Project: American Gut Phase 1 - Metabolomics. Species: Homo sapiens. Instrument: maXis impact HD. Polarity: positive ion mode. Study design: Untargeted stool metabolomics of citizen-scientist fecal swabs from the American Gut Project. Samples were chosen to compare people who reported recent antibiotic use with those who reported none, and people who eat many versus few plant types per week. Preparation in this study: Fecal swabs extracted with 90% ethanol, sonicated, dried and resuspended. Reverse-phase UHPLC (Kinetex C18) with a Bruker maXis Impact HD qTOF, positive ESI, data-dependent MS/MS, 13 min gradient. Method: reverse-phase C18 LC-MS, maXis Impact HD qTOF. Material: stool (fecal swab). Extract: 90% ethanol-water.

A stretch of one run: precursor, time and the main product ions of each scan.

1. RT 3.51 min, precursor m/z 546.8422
质荷比	相对强度 (%)
133.0858	100.00
89.0581	77.98
177.1106	58.74
545.2816	43.68
221.1358	40.23
188.1021	25.66
265.1638	19.89
103.0369	17.57
538.3232	15.80
87.0433	14.50

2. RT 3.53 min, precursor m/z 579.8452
质荷比	相对强度 (%)
133.0845	100.00
579.8443	98.14
571.3333	75.24
89.0589	71.29
571.8361	61.28
177.1086	31.47
568.8509	29.17
569.3568	28.74
232.1313	28.08
577.3638	27.47

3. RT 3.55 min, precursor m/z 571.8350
质荷比	相对强度 (%)
133.0848	100.00
89.0586	89.40
177.1113	64.89
188.1044	38.60
221.1384	35.89
210.1169	31.40
232.1282	23.90
243.1512	19.20
178.1140	13.20
155.0966	12.00

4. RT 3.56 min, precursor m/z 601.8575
质荷比	相对强度 (%)
601.8547	100.00
89.0594	94.09
133.0848	77.69
177.1118	60.55
593.3446	52.05
591.3674	31.79
144.0764	29.86
599.3821	26.17
221.1361	23.01
254.1415	22.74

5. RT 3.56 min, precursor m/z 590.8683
质荷比	相对强度 (%)
133.0849	100.00
89.0587	76.51
177.1117	73.10
589.3104	46.70
221.1382	25.42
199.1213	16.33
590.8720	15.60
188.1006	15.42
80.0543	12.66
87.0418	12.20

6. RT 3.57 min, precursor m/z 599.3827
质荷比	相对强度 (%)
133.0846	100.00
590.8689	90.82
599.3863	85.74
593.3475	72.51
591.3682	51.12
177.1110	50.63
89.0584	43.90
232.1277	27.98
221.1395	22.90
254.1497	20.48

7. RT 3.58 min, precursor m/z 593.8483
质荷比	相对强度 (%)
133.0843	100.00
89.0585	98.88
177.1103	62.16
232.1340	20.50
166.0894	15.16
243.1522	14.21
188.1039	13.82
221.1377	12.49
87.0422	12.30
591.3524	10.96

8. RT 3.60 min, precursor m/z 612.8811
质荷比	相对强度 (%)
133.0853	100.00
89.0582	59.13
177.1104	45.68
611.3284	28.34
221.1341	28.25
87.0435	22.34
612.8776	16.89
199.1263	16.71
243.1491	16.16
178.1146	15.53

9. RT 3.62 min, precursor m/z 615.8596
质荷比	相对强度 (%)
89.0585	100.00
133.0850	71.48
177.1101	40.67
221.1380	33.50
188.1003	31.18
144.0768	22.17
243.1465	18.16
613.3763	18.01
254.1393	16.00
102.0639	12.00

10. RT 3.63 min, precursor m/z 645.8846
质荷比	相对强度 (%)
645.8827	100.00
643.4081	55.52
133.0845	37.45
89.0586	34.96
637.3715	32.30
177.1104	32.15
634.8912	26.68
643.9100	22.09
635.3962	21.20
254.1414	13.34

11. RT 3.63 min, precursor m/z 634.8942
质荷比	相对强度 (%)
133.0856	100.00
89.0579	78.17
177.1127	52.93
633.3416	48.54
634.8900	28.81
221.1353	28.03
631.3607	22.25
199.1250	21.31
265.1635	18.90
631.8599	17.57

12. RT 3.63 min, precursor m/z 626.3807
质荷比	相对强度 (%)
623.0314	100.00
133.0854	49.66
89.0590	34.52
177.1115	30.32
624.0308	29.42
243.1488	13.01
624.3726	11.87
199.1271	10.36
155.0989	8.89
541.0029	8.42

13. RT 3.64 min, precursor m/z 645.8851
质荷比	相对强度 (%)
645.8846	100.00
133.0850	91.70
89.0579	46.02
643.4069	45.00
177.1137	43.90
637.3719	41.85
634.8919	32.28
643.9108	23.40
637.8854	21.86
635.3962	14.94

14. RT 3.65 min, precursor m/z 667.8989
质荷比	相对强度 (%)
667.8960	100.00
133.0843	49.71
665.4214	49.05
89.0578	48.66
656.9111	36.91
665.9209	36.77
659.3926	23.60
659.8931	23.38
177.1093	21.01
166.0890	16.35

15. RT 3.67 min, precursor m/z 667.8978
质荷比	相对强度 (%)
667.8974	100.00
89.0589	71.78
133.0851	56.49
665.4229	42.55
144.0753	35.60
177.1116	34.52
656.9112	29.74
657.4216	25.93
659.3751	21.69
665.9154	21.01

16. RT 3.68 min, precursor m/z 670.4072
质荷比	相对强度 (%)
133.0840	100.00
89.0575	65.97
177.1102	47.41
667.8955	37.57
668.8989	30.32
221.1366	28.08
668.3986	26.44
113.0589	21.78
265.1582	20.17
144.0754	19.03

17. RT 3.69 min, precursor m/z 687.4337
质荷比	相对强度 (%)
89.0588	100.00
687.4331	84.67
133.0847	72.02
678.9150	48.95
177.1107	34.96
679.4266	29.10
232.1323	24.19
681.3981	20.23
90.0622	17.40
679.9209	16.06

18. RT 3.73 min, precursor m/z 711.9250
质荷比	相对强度 (%)
133.0838	100.00
711.9270	70.36
177.1140	64.21
89.0584	62.45
709.9484	56.30
309.1898	28.44
199.1270	27.86
709.4382	27.27
700.9335	26.68
87.0416	20.83

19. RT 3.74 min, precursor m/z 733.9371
质荷比	相对强度 (%)
731.9579	100.00
133.0850	94.89
731.4622	63.97
89.0573	62.87
723.4507	54.04
177.1121	51.84
725.4214	37.87
188.1022	35.67
722.9434	31.99
584.3634	25.00

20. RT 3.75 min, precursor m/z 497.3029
质荷比	相对强度 (%)
133.0852	100.00
89.0591	85.74
177.1118	49.12
215.1254	42.72
166.0894	34.23
188.1029	28.17
146.0934	26.81
221.1379	21.04
155.0979	18.66
124.0810	18.57

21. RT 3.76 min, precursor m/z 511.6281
质荷比	相对强度 (%)
215.1277	100.00
133.0851	49.63
89.0592	44.43
177.1104	29.35
166.0902	26.86
479.2834	26.32
497.2959	23.10
221.1389	18.01
210.1149	17.07
243.1524	15.09

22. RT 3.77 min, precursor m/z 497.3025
质荷比	相对强度 (%)
215.1279	100.00
89.0584	65.77
133.0849	53.91
177.1123	44.75
124.0787	32.15
221.1357	28.30
80.0542	23.85
168.1102	23.56
479.2804	23.25
232.1338	19.70

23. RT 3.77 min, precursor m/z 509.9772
质荷比	相对强度 (%)
89.0584	100.00
133.0846	83.74
177.1119	46.02
102.0665	35.25
215.1281	32.08
166.0883	25.83
124.0812	17.14
221.1326	16.53
210.1141	16.16
188.1030	14.20

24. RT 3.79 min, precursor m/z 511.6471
质荷比	相对强度 (%)
215.1267	100.00
133.0849	96.14
89.0580	71.63
177.1102	54.83
155.0987	37.82
80.0533	24.10
166.0907	23.41
146.0944	22.16
188.1032	22.16
221.1409	19.38

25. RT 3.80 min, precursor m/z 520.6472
质荷比	相对强度 (%)
133.0853	100.00
89.0583	91.32
177.1113	67.81
199.1247	45.09
124.0802	36.45
155.0983	33.39
102.0666	29.10
80.0531	26.13
144.0779	24.69
221.1408	21.64

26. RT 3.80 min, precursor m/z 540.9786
质荷比	相对强度 (%)
215.1275	100.00
133.0849	53.03
89.0590	36.25
144.0764	23.13
177.1099	21.20
216.1327	20.36
259.1515	18.68
523.3159	18.07
232.1310	16.87
533.2998	14.34

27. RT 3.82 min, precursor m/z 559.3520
质荷比	相对强度 (%)
215.1263	100.00
541.3188	23.35
259.1544	23.21
216.1304	20.80
523.3101	19.90
559.3528	18.26
303.1759	12.84
89.0584	11.99
557.3091	11.60
133.0844	11.12

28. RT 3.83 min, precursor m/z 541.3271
质荷比	相对强度 (%)
215.1278	100.00
89.0589	96.34
133.0838	90.67
177.1118	49.00
221.1380	36.47
523.3129	30.47
188.1043	23.02
166.0886	19.01
232.1302	17.24
124.0799	17.00

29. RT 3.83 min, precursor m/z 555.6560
质荷比	相对强度 (%)
215.1272	100.00
133.0851	44.75
177.1098	36.99
144.0747	28.96
541.3185	23.44
89.0593	22.19
303.1800	18.63
221.1396	14.26
166.0894	13.82
523.3080	13.82

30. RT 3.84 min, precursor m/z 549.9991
质荷比	相对强度 (%)
89.0591	100.00
133.0852	94.04
177.1102	73.54
155.0978	37.35
221.1374	33.42
146.0929	31.27
124.0796	29.13
168.1065	21.39
199.1273	20.76
102.0663	19.62

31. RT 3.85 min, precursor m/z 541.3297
质荷比	相对强度 (%)
133.0848	100.00
215.1275	65.09
89.0573	58.45
221.1340	34.45
523.3130	32.23
177.1117	31.10
80.0538	21.11
144.0775	20.89
102.0662	19.34
155.0986	19.12

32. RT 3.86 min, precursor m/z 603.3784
质荷比	相对强度 (%)
215.1264	100.00
585.3484	23.55
259.1541	16.13
603.3818	15.09
567.3391	14.66
303.1820	12.25
89.0588	9.67
133.0827	9.04
197.1187	7.71
216.1294	7.21

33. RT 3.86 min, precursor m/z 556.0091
质荷比	相对强度 (%)
133.0846	100.00
89.0586	54.69
215.1259	39.48
177.1117	37.74
221.1364	24.78
124.0801	10.96
309.1895	9.71
265.1825	9.22
541.3243	9.09
117.0899	8.72

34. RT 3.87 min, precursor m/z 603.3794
质荷比	相对强度 (%)
215.1257	100.00
603.3760	19.34
567.3383	17.08
303.1797	15.15
585.3488	15.01
216.1309	14.73
259.1539	13.90
197.1166	9.85
133.0854	6.90
89.0583	6.63

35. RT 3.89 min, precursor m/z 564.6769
质荷比	相对强度 (%)
89.0582	100.00
133.0847	60.79
177.1102	59.08
155.0967	25.51
199.1246	20.64
243.1536	20.45
146.0952	18.95
221.1347	18.38
124.0781	17.26
102.0701	15.01

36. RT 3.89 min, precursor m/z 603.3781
质荷比	相对强度 (%)
215.1261	100.00
603.3831	28.47
89.0585	25.15
259.1548	23.72
601.6664	22.02
303.1796	19.42
133.0844	16.83
567.3434	14.59
601.3322	14.59
216.1305	12.35

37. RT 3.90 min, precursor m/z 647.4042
质荷比	相对强度 (%)
215.1262	100.00
303.1793	15.41
647.3995	11.22
259.1534	11.01
629.3779	10.71
177.1112	10.07
89.0590	9.56
347.2060	9.34
133.0843	7.34
611.3576	6.83

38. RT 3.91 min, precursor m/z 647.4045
质荷比	相对强度 (%)
215.1267	100.00
647.4015	22.90
611.3655	16.25
133.0849	13.48
629.3690	10.71
216.1324	10.13
259.1531	9.66
89.0586	8.75
630.3799	7.17
347.2107	5.35

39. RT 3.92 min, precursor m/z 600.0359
质荷比	相对强度 (%)
133.0847	100.00
89.0593	61.82
155.0970	28.78
177.1106	27.71
146.0933	24.95
215.1272	24.52
210.1146	21.75
124.0807	19.19
188.1019	18.55
117.0903	17.91

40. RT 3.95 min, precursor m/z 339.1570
质荷比	相对强度 (%)
339.1553	100.00
221.1582	12.35
171.1408	10.49
292.1547	9.88
337.1853	9.88
277.1034	9.26
280.0977	8.95
91.0540	8.64
147.0785	8.64
113.0668	8.33

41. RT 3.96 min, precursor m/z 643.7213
质荷比	相对强度 (%)
89.0591	100.00
133.0853	52.88
177.1092	23.89
144.0753	23.01
188.1045	22.57
87.0429	19.25
215.1252	19.03
221.1413	15.49
265.1626	12.83
210.1131	12.61

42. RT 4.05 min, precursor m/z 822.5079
质荷比	相对强度 (%)
215.1253	100.00
822.5114	56.25
216.1381	21.02
89.0583	18.90
131.0707	16.77
133.0796	14.22
259.1522	13.81
291.0703	9.55
641.6816	9.34
613.7910	9.13

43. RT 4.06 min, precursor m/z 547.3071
质荷比	相对强度 (%)
547.3058	100.00
133.0844	38.60
89.0580	34.94
177.1108	30.71
221.1379	13.17
87.0420	12.35
102.0660	8.70
371.2305	7.76
155.0962	6.82
397.2328	6.23

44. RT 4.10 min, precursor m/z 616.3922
质荷比	相对强度 (%)
229.1448	100.00
616.3939	57.96
133.0865	53.91
245.9349	48.46
540.0009	33.50
269.9361	29.93
212.9122	28.74
287.9438	27.56
599.3611	27.08
247.9329	25.66

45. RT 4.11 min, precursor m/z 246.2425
质荷比	相对强度 (%)
246.2444	100.00
124.0866	11.19
91.0541	7.06
208.9683	5.06
125.0950	4.91
223.9513	4.91
202.2158	4.29
189.1145	3.99
189.0899	3.38
228.2371	3.38

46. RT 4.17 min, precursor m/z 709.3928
质荷比	相对强度 (%)
709.3968	100.00
89.0579	14.76
706.4502	10.27
649.3723	8.25
133.0858	6.51
230.1415	6.08
545.7734	6.08
670.9045	6.08
561.1116	5.93
231.1508	5.79

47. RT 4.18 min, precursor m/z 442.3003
质荷比	相对强度 (%)
143.1051	100.00
425.2741	43.48
442.3022	12.74
133.0838	7.28
426.2867	7.28
144.1055	7.08
89.0567	5.76
300.8276	4.85
167.0915	3.84
434.0493	3.64

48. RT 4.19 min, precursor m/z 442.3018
质荷比	相对强度 (%)
143.1057	100.00
425.2788	33.84
442.3013	11.25
144.1109	8.57
426.2787	8.50
89.0572	6.54
177.1090	4.57
187.1286	3.70
133.0857	3.34
397.1873	3.34

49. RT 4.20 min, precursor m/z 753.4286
质荷比	相对强度 (%)
753.4255	100.00
229.1419	18.01
262.1390	11.38
750.0118	10.42
590.4156	8.77
663.0326	8.53
430.2838	8.06
211.1026	7.82
470.2731	7.82
749.9349	7.82

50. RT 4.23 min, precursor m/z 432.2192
质荷比	相对强度 (%)
235.1322	100.00
295.1539	51.71
175.1098	45.34
414.3343	36.01
296.1594	28.00
236.1332	15.47
415.3347	14.14
161.1332	11.73
157.0997	11.47
205.1341	11.20

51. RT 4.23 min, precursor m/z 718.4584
质荷比	相对强度 (%)
199.1311	100.00
718.4655	90.53
200.1354	36.40
221.1361	19.62
317.8207	16.14
133.0834	15.19
285.1626	15.19
716.4482	14.25
124.0780	12.98
241.1490	12.34

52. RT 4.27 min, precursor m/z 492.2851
质荷比	相对强度 (%)
490.3518	100.00
412.3259	57.85
430.3131	34.26
199.1606	32.01
130.0787	28.65
133.0989	25.82
255.1413	25.27
332.0932	24.16
469.9635	23.02
183.0639	21.90

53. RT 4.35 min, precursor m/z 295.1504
质荷比	相对强度 (%)
295.1479	100.00
235.1266	12.15
153.1244	11.79
119.0831	9.94
181.9845	6.63
237.1490	6.08
289.0251	6.08
99.0421	5.71
146.0345	5.71
129.0691	5.34

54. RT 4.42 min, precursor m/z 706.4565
质荷比	相对强度 (%)
706.4644	100.00
143.1063	57.18
704.4240	9.83
133.0853	9.45
134.0865	7.93
689.4344	7.93
99.0797	6.55
691.4276	6.05
177.1131	5.79
595.3290	5.29

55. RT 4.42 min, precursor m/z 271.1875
质荷比	相对强度 (%)
271.1859	100.00
153.1268	14.59
269.2013	13.20
179.1127	12.15
177.0108	10.77
158.9293	10.07
95.0483	9.38
130.0669	9.03
201.0187	9.03
242.1252	9.03

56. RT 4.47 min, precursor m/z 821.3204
质荷比	相对强度 (%)
821.3167	100.00
113.0637	15.73
193.0484	15.41
585.0087	14.43
589.2028	13.11
696.5991	12.79
561.2100	12.46
764.3694	12.46
817.3987	12.46
386.0913	12.13

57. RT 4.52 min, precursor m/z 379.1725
质荷比	相对强度 (%)
379.1764	100.00
319.1413	24.38
337.0209	10.71
159.1145	10.25
135.1202	10.02
310.0761	8.65
332.2398	8.20
377.2283	8.20
161.1348	7.97
180.0883	7.75

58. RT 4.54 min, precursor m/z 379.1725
质荷比	相对强度 (%)
379.1749	100.00
320.1571	14.09
181.1185	13.53
92.0569	12.67
280.0112	12.67
119.0840	11.55
177.1273	10.14
173.0882	9.30
178.1301	9.30
259.1377	9.01

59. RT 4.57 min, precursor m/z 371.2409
质荷比	相对强度 (%)
371.2393	100.00
237.1453	24.17
369.1868	22.22
177.1295	18.62
369.2251	16.11
133.0853	14.17
348.8957	11.94
193.1173	8.33
227.9239	8.06
314.1973	7.50

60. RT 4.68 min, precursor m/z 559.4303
质荷比	相对强度 (%)
541.3892	100.00
117.0903	93.87
175.1333	79.34
233.1781	64.76
559.4238	43.17
89.0602	33.93
554.8717	23.80
199.1274	23.36
349.2701	20.28
426.7719	18.95

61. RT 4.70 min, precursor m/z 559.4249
质荷比	相对强度 (%)
541.3912	100.00
233.1778	45.63
145.0992	40.37
291.2158	39.19
175.1277	37.44
115.0724	36.86
542.3970	35.67
301.1917	26.91
442.0313	26.91
117.0902	26.32

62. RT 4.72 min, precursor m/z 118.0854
质荷比	相对强度 (%)
118.0862	100.00
117.0683	14.95

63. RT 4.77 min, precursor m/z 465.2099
质荷比	相对强度 (%)
465.2045	100.00
405.1847	19.62
407.2001	14.28
225.1226	10.41
407.2522	10.41
259.1617	9.69
162.1241	9.20
395.1740	8.96
203.1455	8.72
401.0859	8.72

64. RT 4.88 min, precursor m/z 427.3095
质荷比	相对强度 (%)
171.1372	100.00
409.2785	20.65
172.1402	13.09
410.2832	5.75
427.3052	2.59

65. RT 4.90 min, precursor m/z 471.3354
质荷比	相对强度 (%)
171.1368	100.00
453.3053	14.37
172.1409	11.30
471.3346	4.05
454.3084	4.00
89.0586	3.79
469.2039	2.71
133.0839	2.33

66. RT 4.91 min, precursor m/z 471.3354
质荷比	相对强度 (%)
171.1369	100.00
453.3051	14.26
172.1408	9.45
454.3092	3.81
133.0849	3.44
471.3373	3.38
89.0586	2.29

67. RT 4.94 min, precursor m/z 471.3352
质荷比	相对强度 (%)
171.1367	100.00
453.3055	17.26
172.1402	10.52
454.3105	4.42
471.3354	3.72
133.0854	3.29
89.0588	2.94

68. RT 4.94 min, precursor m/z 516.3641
质荷比	相对强度 (%)
171.1370	100.00
514.3582	21.79
497.3320	18.24
172.1398	10.48
498.3352	4.88
133.0851	4.26
89.0590	3.93

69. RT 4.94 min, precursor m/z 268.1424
质荷比	相对强度 (%)
268.1425	100.00
171.1373	30.03
205.0899	20.56
251.0805	11.08
207.0537	9.21
197.0817	9.08
183.0804	7.07
221.1495	6.41
90.0397	5.87
189.0447	5.74

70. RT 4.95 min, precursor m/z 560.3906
质荷比	相对强度 (%)
171.1369	100.00
558.3847	51.61
541.3581	24.44
172.1410	10.10
542.3610	6.76
133.0850	6.08
89.0591	4.95
560.3894	2.96
177.1104	2.25

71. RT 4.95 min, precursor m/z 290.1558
质荷比	相对强度 (%)
290.1542	100.00
171.1374	22.72
174.0714	12.59
233.0670	9.14
189.0426	4.92
161.0638	4.22
227.1035	4.01
152.0603	3.31
251.0835	3.23
277.0961	3.23

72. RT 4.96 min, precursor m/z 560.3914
质荷比	相对强度 (%)
171.1370	100.00
558.3849	51.07
541.3575	25.98
172.1403	11.47
542.3599	6.32
133.0845	5.81
89.0592	5.33
177.1113	3.45
560.3893	3.03
303.2145	2.18

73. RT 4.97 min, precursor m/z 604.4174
质荷比	相对强度 (%)
171.1368	100.00
602.4106	51.32
585.3846	15.33
172.1405	12.83
89.0588	6.40
133.0845	5.69
586.3901	4.80
604.4154	4.02
177.1110	2.01

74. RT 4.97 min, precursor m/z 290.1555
质荷比	相对强度 (%)
290.1541	100.00
171.1357	30.52
227.1062	18.86
233.0687	16.33
189.0440	15.06
139.0495	14.56
277.0935	12.28
145.0174	11.90
251.0727	11.77
174.0696	11.52

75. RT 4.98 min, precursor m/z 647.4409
质荷比	相对强度 (%)
171.1372	100.00
647.4419	27.22
629.4103	16.88
172.1404	10.14
133.0846	7.54
89.0587	7.17
630.4146	5.94
177.1106	3.55

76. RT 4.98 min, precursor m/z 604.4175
质荷比	相对强度 (%)
171.1370	100.00
602.4110	47.97
585.3836	14.71
172.1402	11.13
133.0849	5.51
89.0591	5.06
586.3861	4.79
604.4156	3.50
177.1119	2.57

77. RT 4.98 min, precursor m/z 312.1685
质荷比	相对强度 (%)
312.1672	100.00
277.0979	15.47
251.0791	13.57
171.1378	13.48
196.0850	13.07
174.0727	10.88
207.0530	10.48
233.0689	10.28
183.0773	6.59
303.1080	6.19

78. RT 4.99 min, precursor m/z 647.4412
质荷比	相对强度 (%)
171.1371	100.00
647.4421	18.69
172.1406	11.87
629.4122	11.52
133.0842	6.95
89.0588	6.44
630.4146	3.95
177.1117	2.31

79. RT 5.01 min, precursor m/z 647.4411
质荷比	相对强度 (%)
171.1370	100.00
647.4406	20.69
172.1408	11.61
629.4111	11.19
133.0851	6.35
89.0587	6.00
630.4144	4.98
177.1111	2.55

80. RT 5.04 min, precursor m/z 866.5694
质荷比	相对强度 (%)
171.1372	100.00
866.5741	66.02
133.0842	10.60
172.1399	7.72
89.0602	6.46
849.5381	4.64
177.1115	3.94
90.0670	3.18
259.1898	2.47
131.0686	2.37

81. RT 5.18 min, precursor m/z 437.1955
质荷比	相对强度 (%)
437.1999	100.00
416.1852	23.89
414.1646	22.86
134.9918	16.72
430.1448	16.38
412.1309	16.04
224.9670	15.70
303.1242	15.01
406.1690	15.01
109.0651	14.33

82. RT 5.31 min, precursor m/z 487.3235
质荷比	相对强度 (%)
487.3240	100.00
405.1644	15.93
175.1502	15.48
147.1175	15.01
445.2792	13.39
385.1104	12.71
401.1667	12.47
421.1319	12.24
95.0857	11.55
419.1807	11.08

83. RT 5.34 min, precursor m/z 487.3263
质荷比	相对强度 (%)
487.3210	100.00
485.3095	28.32
247.1689	26.17
383.1602	15.88
442.1874	15.23
131.0799	14.81
351.2145	14.59
421.1281	13.53
426.1307	12.45
424.1877	10.52

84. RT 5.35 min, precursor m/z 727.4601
质荷比	相对强度 (%)
415.2825	100.00
416.2841	29.61
323.2577	23.14
414.2700	12.67
433.2914	11.15
725.3428	10.86
413.2666	9.05
417.2890	8.19
724.3353	7.53
703.3062	7.14

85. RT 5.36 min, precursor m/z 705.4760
质荷比	相对强度 (%)
357.2781	100.00
358.2820	24.57
355.2618	17.97
373.2726	11.50
375.2916	6.14
337.2549	5.32
339.2650	5.18
359.2868	5.14
374.2758	4.89
247.1685	3.92

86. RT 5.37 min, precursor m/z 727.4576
质荷比	相对强度 (%)
415.2811	100.00
413.2668	30.42
416.2850	20.80
725.3353	14.73
324.2603	11.19
703.2973	10.72
417.2847	9.53
133.0853	8.59
724.3389	8.12
323.2564	8.04

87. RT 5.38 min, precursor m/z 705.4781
质荷比	相对强度 (%)
357.2767	100.00
373.2708	49.37
355.2643	33.20
358.2797	24.60
337.2526	22.64
374.2743	19.24
261.1887	15.66
356.2647	9.79
375.2899	9.70
247.1668	8.42

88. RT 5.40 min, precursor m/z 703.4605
质荷比	相对强度 (%)
357.2790	100.00
373.2721	50.05
355.2646	44.56
337.2464	22.03
371.1602	19.64
375.2932	17.60
358.2817	17.37
171.1369	12.46
285.2332	11.61
269.2158	11.50

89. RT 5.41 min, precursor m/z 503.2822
质荷比	相对强度 (%)
503.2831	100.00
227.1932	10.18
367.2101	9.03
175.1496	7.23
193.1681	6.73
368.2141	6.73
433.1327	6.57
427.2379	6.40
435.0969	6.24
171.1371	6.08

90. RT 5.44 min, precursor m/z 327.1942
质荷比	相对强度 (%)
327.1978	100.00
131.0843	45.83
189.1705	37.50
171.0067	27.98
309.1855	25.00
157.0755	23.80
310.1881	23.22
205.1231	20.24
243.1737	19.64
285.2769	19.04

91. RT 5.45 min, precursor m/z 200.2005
质荷比	相对强度 (%)
200.1980	100.00
85.1058	13.49
125.9487	5.62
158.9572	5.06

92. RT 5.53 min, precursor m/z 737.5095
质荷比	相对强度 (%)
737.5020	100.00
679.2925	10.99
297.1913	7.29
699.2917	6.21
735.3134	6.21
319.1630	5.97
734.4542	5.73
195.1195	5.62
405.1618	5.62
437.1847	5.50

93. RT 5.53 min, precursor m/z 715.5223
质荷比	相对强度 (%)
371.1630	100.00
175.1341	44.68
297.1796	34.67
713.3165	31.67
372.1671	23.00
387.1585	21.34
89.0578	18.66
365.1920	18.66
644.3699	17.00
712.0264	16.33

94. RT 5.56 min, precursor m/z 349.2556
质荷比	相对强度 (%)
199.1685	100.00
151.1468	23.03
200.1718	17.38
95.0841	13.82
271.1885	10.45
211.1700	8.62
109.1014	8.27
81.0679	5.99
152.1522	3.67
89.0577	2.77

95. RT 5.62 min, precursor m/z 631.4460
质荷比	相对强度 (%)
199.1686	100.00
631.4460	24.61
613.4166	18.09
200.1726	12.34
89.0592	7.32
614.4217	6.16
133.0851	6.01
177.1096	2.37

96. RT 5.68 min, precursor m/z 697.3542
质荷比	相对强度 (%)
371.1635	100.00
199.1697	64.70
694.4121	46.44
695.4178	28.98
372.1642	19.84
693.4028	16.27
89.0584	15.21
177.1104	14.42
133.0878	12.43
368.7150	8.73

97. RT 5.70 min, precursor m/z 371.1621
质荷比	相对强度 (%)
371.1652	100.00
328.2012	22.06
346.2188	14.39
329.2002	8.87
213.0567	7.43
149.1306	7.20
175.0777	7.20
181.0345	7.20
135.1160	6.95
310.2000	6.95

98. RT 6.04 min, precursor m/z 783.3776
质荷比	相对强度 (%)
781.4066	100.00
783.3845	92.19
721.3745	35.94
171.1378	35.16
723.3504	34.64
722.3804	25.00
663.3389	23.44
661.3490	21.35
601.3289	19.79
543.2880	17.71

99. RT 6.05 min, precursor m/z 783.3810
质荷比	相对强度 (%)
783.3811	100.00
781.3972	45.51
663.3493	17.92
133.0850	16.85
171.1364	15.77
661.3652	12.30
721.3811	11.47
601.3669	11.23
543.2915	10.27
780.4942	9.92

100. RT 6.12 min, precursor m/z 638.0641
质荷比	相对强度 (%)
133.0846	100.00
89.0583	97.61
636.4054	89.84
638.0587	78.37
636.0698	49.12
177.1095	47.24
221.1391	34.67
254.1422	27.81
85.0997	25.54
121.0631	24.05

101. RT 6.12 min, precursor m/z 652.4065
质荷比	相对强度 (%)
133.0845	100.00
652.3999	68.80
89.0583	61.57
177.1106	60.50
650.7452	50.10
247.2057	36.94
291.2317	23.99
221.1375	23.60
85.0999	22.12
451.2302	20.69

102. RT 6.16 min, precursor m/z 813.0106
质荷比	相对强度 (%)
813.0129	100.00
810.5343	97.75
811.0367	93.46
133.0848	45.19
89.0587	28.22
177.1112	28.12
291.2295	22.64
247.2040	15.65
802.5263	11.69
87.0426	10.05

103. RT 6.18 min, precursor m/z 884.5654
质荷比	相对强度 (%)
884.5655	100.00
227.2002	8.12
228.2028	5.66
881.5253	4.62
882.0291	3.92
880.6099	3.62
882.5305	2.69
881.6116	2.53
133.0846	2.34
89.0589	2.30

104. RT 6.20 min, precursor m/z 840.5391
质荷比	相对强度 (%)
840.5395	100.00
227.1998	5.96
836.5851	4.96
837.5084	4.12
228.2039	4.08
838.0097	3.73
838.5074	2.55
837.5867	1.98
639.3624	1.93
133.0847	1.81

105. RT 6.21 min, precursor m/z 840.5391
质荷比	相对强度 (%)
840.5392	100.00
227.2001	6.23
836.5834	4.92
228.2048	3.31
639.3550	2.80
837.5054	2.60
838.0084	2.05
837.5853	1.90
229.2059	1.72
133.0853	1.51

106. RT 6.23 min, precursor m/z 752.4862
质荷比	相对强度 (%)
752.4874	100.00
227.1996	3.65
551.3042	3.22
228.2035	2.96
133.0847	1.85
749.4499	1.48
749.5405	1.47
89.0587	1.38

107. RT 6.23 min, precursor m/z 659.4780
质荷比	相对强度 (%)
227.1999	100.00
228.2031	15.16
659.4779	14.77
641.4474	8.64
133.0849	5.74
89.0590	5.41
642.4534	3.16
177.1115	2.87

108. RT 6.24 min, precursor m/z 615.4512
质荷比	相对强度 (%)
227.1998	100.00
615.4509	19.07
597.4208	16.48
228.2032	15.30
598.4233	6.11
133.0850	5.28
89.0590	4.43
177.1114	2.65

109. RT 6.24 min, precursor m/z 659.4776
质荷比	相对强度 (%)
227.2000	100.00
228.2031	14.76
659.4778	14.05
641.4478	8.31
133.0850	5.51
89.0589	5.11
642.4507	3.29
177.1106	2.77

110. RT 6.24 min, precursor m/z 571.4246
质荷比	相对强度 (%)
227.1997	100.00
228.2029	14.60
553.3945	13.39
571.4240	7.75
89.0590	4.50
133.0853	4.40
554.3972	3.81
177.1113	2.27

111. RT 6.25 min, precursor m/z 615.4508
质荷比	相对强度 (%)
227.1998	100.00
615.4509	17.98
597.4217	17.04
228.2032	15.82
598.4247	6.02
133.0846	5.17
89.0588	4.46
177.1113	2.80

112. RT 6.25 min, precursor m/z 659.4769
质荷比	相对强度 (%)
227.1998	100.00
659.4764	16.38
228.2033	15.71
641.4472	8.94
133.0848	5.44
89.0587	5.26
642.4521	3.80
177.1110	2.11

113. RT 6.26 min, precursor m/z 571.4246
质荷比	相对强度 (%)
227.1998	100.00
553.3950	18.77
228.2032	14.75
571.4251	11.73
554.3983	6.01
133.0851	4.39
89.0588	3.72
177.1112	2.17

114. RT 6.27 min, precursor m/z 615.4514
质荷比	相对强度 (%)
227.2001	100.00
228.2034	14.77
615.4512	12.62
597.4214	11.16
133.0851	5.14
89.0591	4.38
598.4251	4.27

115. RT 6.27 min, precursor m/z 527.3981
质荷比	相对强度 (%)
227.1999	100.00
228.2035	16.06
509.3693	14.81
527.3978	4.75
510.3715	3.76
133.0849	3.02
89.0590	2.88

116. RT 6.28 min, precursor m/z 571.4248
质荷比	相对强度 (%)
227.2000	100.00
553.3954	20.50
228.2032	15.21
571.4247	12.77
554.3985	6.32
133.0851	4.68
89.0589	3.51
177.1111	2.08

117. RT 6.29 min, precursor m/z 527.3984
质荷比	相对强度 (%)
227.1999	100.00
509.3693	14.70
228.2034	14.25
510.3720	4.57
527.3987	4.35
133.0852	2.73
89.0590	2.66

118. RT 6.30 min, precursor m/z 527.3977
质荷比	相对强度 (%)
227.1998	100.00
228.2033	14.62
509.3685	13.87
527.3986	4.42
510.3713	4.16
89.0593	3.25
133.0852	3.07
